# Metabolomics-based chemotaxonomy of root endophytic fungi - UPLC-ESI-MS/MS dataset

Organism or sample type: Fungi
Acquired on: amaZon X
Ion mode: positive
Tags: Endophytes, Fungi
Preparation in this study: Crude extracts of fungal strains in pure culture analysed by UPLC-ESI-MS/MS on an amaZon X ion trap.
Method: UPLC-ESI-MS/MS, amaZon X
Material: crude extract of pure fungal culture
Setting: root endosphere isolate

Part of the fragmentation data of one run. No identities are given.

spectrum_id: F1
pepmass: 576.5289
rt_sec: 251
183.1372 (I=16)
211.1065 (I=39)
212.1424 (I=8)
223.1590 (I=6)
251.1549 (I=40)
326.1777 (I=76)
327.1191 (I=19)
439.2696 (I=9)
443.1328 (I=5)
461.2844 (I=100)
462.2498 (I=23)
532.1030 (I=4)
557.2546 (I=5)
558.2433 (I=7)
END

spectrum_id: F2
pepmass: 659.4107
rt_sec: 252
245.0921 (I=35)
246.0229 (I=5)
409.3976 (I=6)
415.2600 (I=12)
416.1368 (I=3)
489.1652 (I=100)
490.1730 (I=21)
491.1934 (I=4)
547.1271 (I=6)
600.9679 (I=4)
640.1913 (I=18)
641.2405 (I=12)
642.0976 (I=9)
643.1450 (I=5)
END

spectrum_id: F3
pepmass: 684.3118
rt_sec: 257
210.1380 (I=79)
228.1440 (I=30)
230.0539 (I=29)
243.0689 (I=17)
267.1020 (I=17)
356.1512 (I=38)
427.1769 (I=34)
455.2130 (I=100)
620.2496 (I=21)
665.1114 (I=46)
665.9509 (I=16)
666.3009 (I=23)
668.2994 (I=39)
682.2535 (I=16)
END

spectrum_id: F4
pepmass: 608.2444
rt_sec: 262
354.2897 (I=12)
425.3990 (I=11)
507.3212 (I=12)
525.3571 (I=41)
526.1261 (I=13)
527.3888 (I=39)
545.1542 (I=18)
562.9053 (I=12)
570.9663 (I=14)
589.0544 (I=20)
590.1377 (I=19)
591.2731 (I=100)
591.9757 (I=23)
592.2939 (I=13)
END

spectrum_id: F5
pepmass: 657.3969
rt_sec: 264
486.1631 (I=4)
487.0963 (I=3)
504.1113 (I=6)
621.0975 (I=7)
622.0809 (I=2)
639.1281 (I=100)
640.1038 (I=36)
END

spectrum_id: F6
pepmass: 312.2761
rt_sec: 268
107.0959 (I=7)
117.0573 (I=9)
137.1050 (I=11)
143.0664 (I=9)
145.0489 (I=100)
146.0080 (I=12)
161.9983 (I=14)
175.0792 (I=11)
177.0143 (I=77)
177.9523 (I=9)
188.0280 (I=42)
195.0442 (I=32)
218.0576 (I=32)
297.1083 (I=7)
END

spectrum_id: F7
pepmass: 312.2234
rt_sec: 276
160.1149 (I=27)
172.2090 (I=28)
175.9620 (I=23)
176.9627 (I=65)
188.0219 (I=26)
195.1272 (I=38)
203.0995 (I=31)
216.1780 (I=41)
218.1772 (I=25)
250.0222 (I=39)
267.0273 (I=46)
277.0220 (I=27)
280.1029 (I=70)
293.0326 (I=100)
END

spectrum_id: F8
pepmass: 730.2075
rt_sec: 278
295.0123 (I=25)
457.1249 (I=88)
654.0325 (I=30)
665.1975 (I=35)
667.1379 (I=47)
680.7541 (I=26)
693.0837 (I=33)
694.2560 (I=85)
695.1489 (I=40)
710.1223 (I=63)
711.1680 (I=51)
712.1865 (I=100)
713.1722 (I=83)
718.9605 (I=39)
END

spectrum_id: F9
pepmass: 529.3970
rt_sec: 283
335.1106 (I=36)
357.0599 (I=23)
398.1232 (I=9)
416.1674 (I=14)
455.2039 (I=11)
459.1101 (I=15)
461.1601 (I=9)
469.1221 (I=9)
471.2185 (I=23)
493.1473 (I=10)
510.1479 (I=36)
511.2335 (I=100)
512.1804 (I=27)
513.1877 (I=91)
END

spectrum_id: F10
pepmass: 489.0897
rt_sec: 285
263.0727 (I=11)
325.1661 (I=11)
377.1353 (I=10)
433.1737 (I=10)
435.2941 (I=28)
441.2039 (I=9)
451.2342 (I=30)
452.2372 (I=23)
453.2262 (I=38)
454.2329 (I=10)
469.1636 (I=52)
470.1686 (I=30)
471.1881 (I=100)
472.2133 (I=21)
END

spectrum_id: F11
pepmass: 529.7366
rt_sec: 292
229.1527 (I=100)
230.1839 (I=10)
302.1138 (I=36)
303.1453 (I=8)
376.2122 (I=54)
377.2175 (I=15)
399.1987 (I=11)
455.1815 (I=8)
473.2010 (I=13)
493.2186 (I=11)
510.2840 (I=10)
511.2017 (I=60)
512.1752 (I=36)
513.2123 (I=35)
END

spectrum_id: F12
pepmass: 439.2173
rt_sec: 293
173.1504 (I=11)
353.2228 (I=16)
363.1885 (I=19)
381.2478 (I=55)
382.1890 (I=17)
393.2376 (I=18)
401.2295 (I=10)
403.2255 (I=36)
404.2943 (I=15)
407.1855 (I=16)
419.2124 (I=33)
420.2445 (I=24)
421.2453 (I=100)
422.2045 (I=29)
END
